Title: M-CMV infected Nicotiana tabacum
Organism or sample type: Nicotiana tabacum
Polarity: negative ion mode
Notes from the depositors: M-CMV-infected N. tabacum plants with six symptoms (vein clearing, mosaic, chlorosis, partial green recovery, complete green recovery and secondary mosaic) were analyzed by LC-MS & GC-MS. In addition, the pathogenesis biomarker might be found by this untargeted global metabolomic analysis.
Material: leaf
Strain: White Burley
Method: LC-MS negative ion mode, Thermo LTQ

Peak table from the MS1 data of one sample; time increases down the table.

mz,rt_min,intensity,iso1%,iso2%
890.7,5.56,2.5e3,-,-
904.6,5.56,2.3e3,-,-
376.4,5.56,1.3e3,-,-
767.7,5.56,1.1e3,-,-
407.2,5.57,6.7e3,-,-
370.6,5.57,3.4e3,-,-
711.7,5.57,2.8e3,-,-
641.2,5.57,2.0e3,-,-
326.6,5.57,1.9e3,-,-
703.6,5.57,1.5e3,-,-
392.5,5.58,6.7e3,-,-
701.8,5.58,4.6e3,-,-
815.6,5.58,4.5e3,-,-
368.5,5.58,3.2e3,-,-
615.2,5.58,2.4e3,-,-
225.3,5.58,1.9e3,-,-
601.2,5.59,6.7e3,40,-
731.0,5.59,4.4e3,-,-
420.6,5.59,4.3e3,38,-
902.6,5.59,3.6e3,-,-
605.9,5.59,2.1e3,-,-
154.2,5.59,1.6e3,-,-
756.9,5.59,1.3e3,-,-
876.8,5.59,6.2e3,-,-
702.5,5.59,5.0e3,-,-
774.9,5.59,4.9e3,-,-
356.3,5.59,3.9e3,-,-
610.6,5.59,3.4e3,-,-
465.4,5.59,2.1e3,-,-
80.9,5.59,1.8e3,-,-
425.6,5.59,1.6e3,-,-
451.5,5.59,1.3e3,-,-
947.8,5.59,1.1e3,-,-
694.7,5.60,3.9e3,-,-
144.2,5.60,3.6e3,-,-
328.5,5.60,3.4e3,-,-
298.4,5.60,2.8e3,-,-
713.7,5.60,2.7e3,-,-
338.8,5.60,2.6e3,-,-
515.6,5.60,1.7e3,-,-
830.2,5.61,5.0e3,-,-
358.3,5.61,3.8e3,-,-
697.6,5.61,3.7e3,-,-
88.1,5.61,3.3e3,-,-
746.8,5.61,3.1e3,-,-
906.4,5.61,2.4e3,-,-
909.4,5.61,1.2e3,-,-
849.4,5.61,5.7e3,-,-
812.4,5.61,5.2e3,-,-
835.7,5.61,5.1e3,-,-
538.6,5.61,4.7e3,-,-
642.8,5.61,4.4e3,-,-
889.1,5.61,3.9e3,-,-
666.4,5.61,3.9e3,-,-
449.6,5.61,3.3e3,-,-
657.8,5.61,3.3e3,-,-
673.8,5.61,2.6e3,-,-
641.8,5.61,2.5e3,-,-
685.8,5.61,1.9e3,-,-
423.5,5.62,6.7e3,42,-
748.7,5.62,5.7e3,62,-
693.1,5.62,3.7e3,-,-
588.7,5.62,2.9e3,-,-
707.1,5.62,2.9e3,-,-
479.6,5.62,2.7e3,-,-
627.7,5.62,2.6e3,-,-
742.8,5.62,2.3e3,-,-
945.8,5.62,2.2e3,-,-
394.8,5.62,2.0e3,-,-
741.7,5.62,1.9e3,-,-
128.1,5.62,1.5e3,-,-
296.5,5.62,1.5e3,-,-
211.2,5.62,1.2e3,-,-
677.4,5.63,6.0e3,-,-
178.6,5.63,4.9e3,-,-
821.2,5.63,3.8e3,-,-
325.2,5.63,3.4e3,-,-
522.7,5.63,2.0e3,-,-
698.6,5.63,1.9e3,-,-
579.3,5.63,1.6e3,-,-
118.1,5.63,1.3e3,-,-
193.2,5.63,1.3e3,-,-
356.7,5.63,6.4e3,-,-
652.6,5.63,6.0e3,-,-
678.4,5.63,4.9e3,65,-
714.6,5.63,4.3e3,-,-
688.9,5.63,3.9e3,-,-
108.9,5.63,3.5e3,-,-
613.3,5.63,3.4e3,-,-
810.7,5.63,2.8e3,-,-
626.9,5.63,2.7e3,-,-
788.5,5.63,2.6e3,-,-
925.4,5.63,2.4e3,-,-
755.5,5.63,2.1e3,-,-
970.8,5.63,1.2e3,-,-
263.4,5.64,6.1e3,-,-
478.6,5.64,5.1e3,-,-
395.4,5.64,3.9e3,-,-
770.8,5.64,2.8e3,-,-
740.7,5.64,2.8e3,-,-
